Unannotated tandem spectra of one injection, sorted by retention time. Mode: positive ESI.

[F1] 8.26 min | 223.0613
210.009|44
209.009|27
208.030|36
207.029|85
198.965|26
191.997|38
190.998|100
178.992|26
178.955|28
177.139|26
156.973|26
155.971|55
149.056|27
138.068|31
137.096|30
132.956|70
125.068|30
123.117|43
120.075|33
105.067|41
96.933|29

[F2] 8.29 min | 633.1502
633.149|100
631.443|3
373.098|3
362.919|3
362.016|4
361.028|10
359.027|5
358.065|7
357.065|11
356.075|8
355.062|9
352.974|3
331.104|3
305.022|4
303.048|3
302.054|6
301.055|20
300.061|11
299.062|8
287.003|14
286.019|3
285.310|3
285.007|18
227.035|6
226.042|4
225.058|13
224.065|9
223.065|8
208.026|3
203.173|3
175.042|3
169.036|3
167.053|6
149.131|3
137.129|3
98.920|5

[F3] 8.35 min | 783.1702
783.167|64
636.070|3
431.082|3
430.085|3
373.103|3
371.099|2
361.032|2
360.031|6
359.025|4
357.065|9
356.070|8
355.067|10
301.058|7
300.061|9
299.063|11
287.002|3
285.005|2
227.039|2
225.044|8
224.062|6
223.060|15
185.076|3
184.071|100
167.051|3

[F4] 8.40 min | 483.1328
483.133|100
444.838|5
357.063|11
328.023|5
305.018|4
303.059|5
302.061|16
301.058|27
300.059|11
299.062|29
297.085|5
288.004|8
287.017|16
285.009|8
283.049|13
269.007|6
259.132|4
257.006|5
243.085|5
242.100|7
229.035|4
228.045|17
227.040|41
226.038|16
225.043|23
224.062|15
223.058|16
197.131|4
182.013|5
169.035|5
157.103|4
125.094|4
109.969|4

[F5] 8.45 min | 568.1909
416.036|3
415.037|5
373.079|6
372.099|2
371.099|4
360.027|2
359.025|15
357.067|5
356.069|14
355.068|40
344.976|10
303.019|7
302.060|3
301.058|10
300.060|22
299.060|87
297.078|4
287.005|3
286.009|7
285.008|29
283.030|3
282.050|3
281.049|10
268.978|2
266.998|5
239.080|10
238.078|20
237.077|100
227.038|4
226.041|8
225.042|34
224.062|7
223.062|38
168.056|4
167.052|16
149.042|4

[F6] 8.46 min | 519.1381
415.036|5
360.032|3
359.029|7
346.974|4
345.970|5
344.975|22
326.964|4
301.058|10
300.060|27
299.060|100
284.030|4
283.027|9
282.049|2
281.049|15
265.018|3
239.092|12
226.040|6
225.041|25
223.063|7
168.054|9
167.053|53
149.041|10
147.063|3

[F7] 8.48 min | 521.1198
419.997|2
418.994|6
416.034|2
415.035|4
400.985|2
359.027|4
346.975|4
345.975|3
344.976|10
301.057|11
300.061|27
299.061|100
284.025|2
283.028|5
282.049|4
281.049|11
243.050|2
239.093|6
227.035|10
226.042|13
225.041|81
224.061|8
223.062|39
207.027|4
169.055|2
168.050|4
167.053|21
149.042|7

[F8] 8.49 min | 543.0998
543.100|100
468.990|2
456.320|2
420.994|4
330.935|2
329.981|2
329.248|2
311.291|3
303.061|5
302.063|7
301.058|14
300.061|6
299.053|9
297.083|2
247.023|2
242.091|3
227.033|11
226.039|6
225.044|12
224.072|4
209.024|2
201.118|2
184.882|2
133.051|3
132.102|3

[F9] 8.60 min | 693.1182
693.118|100
633.144|3
478.947|3
461.946|3
439.361|6
434.043|3
421.989|3
420.994|3
419.999|4
418.997|6
417.031|9
405.359|3
360.029|3
359.076|3
356.071|3
355.067|4
348.971|3
344.972|3
339.093|4
301.053|7
299.058|5
227.045|3
225.063|3
224.062|4
223.056|4
221.082|3
205.115|2
201.167|3
167.068|4
167.051|4
157.120|3
137.133|3
122.072|3
121.099|3
109.099|3
105.068|2

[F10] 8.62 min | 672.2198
609.152|5
575.509|6
574.501|6
573.480|5
563.069|6
495.005|7
493.019|7
479.964|7
475.994|11
475.004|26
458.979|5
421.992|6
419.994|28
418.992|37
415.035|8
402.983|12
400.988|6
394.970|6
361.029|13
360.029|8
359.031|9
355.076|12
311.298|11
301.063|7
299.061|24
285.013|7
282.275|6
239.094|32
225.043|6
221.082|5
169.047|10
168.051|6
167.053|100
150.053|6
149.042|9
120.078|7

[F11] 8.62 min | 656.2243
653.141|14
479.955|4
477.001|12
475.999|10
475.003|19
461.953|5
458.977|9
420.991|6
419.994|21
418.996|38
415.056|8
402.976|4
400.989|10
372.066|4
359.026|19
346.961|5
345.977|8
344.978|10
342.993|5
300.060|12
299.060|22
240.090|5
239.094|13
225.041|6
223.063|5
201.091|4
169.052|5
168.052|18
167.054|100
165.086|9
151.036|6
149.040|12
147.064|6
134.078|4
133.078|27
132.082|50

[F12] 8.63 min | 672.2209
431.084|18
420.997|16
419.995|7
418.989|10
363.023|14
362.025|29
361.025|100
360.027|57
359.027|74
357.067|23
356.068|20
355.068|21
344.994|10
344.007|10
343.008|15
342.016|10
341.017|9
305.015|7
303.024|9
301.058|15
300.061|12
299.060|27
287.006|15
286.012|6
285.009|25
241.091|23
240.093|18
239.093|56
228.042|8
227.038|22
226.042|20
225.041|47
169.053|13
168.053|19
167.053|61
149.042|13

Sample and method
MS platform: maXis
This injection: run type: blank; method: C18 reversed phase LC, maXis Q-TOF, ESI positive
Dataset: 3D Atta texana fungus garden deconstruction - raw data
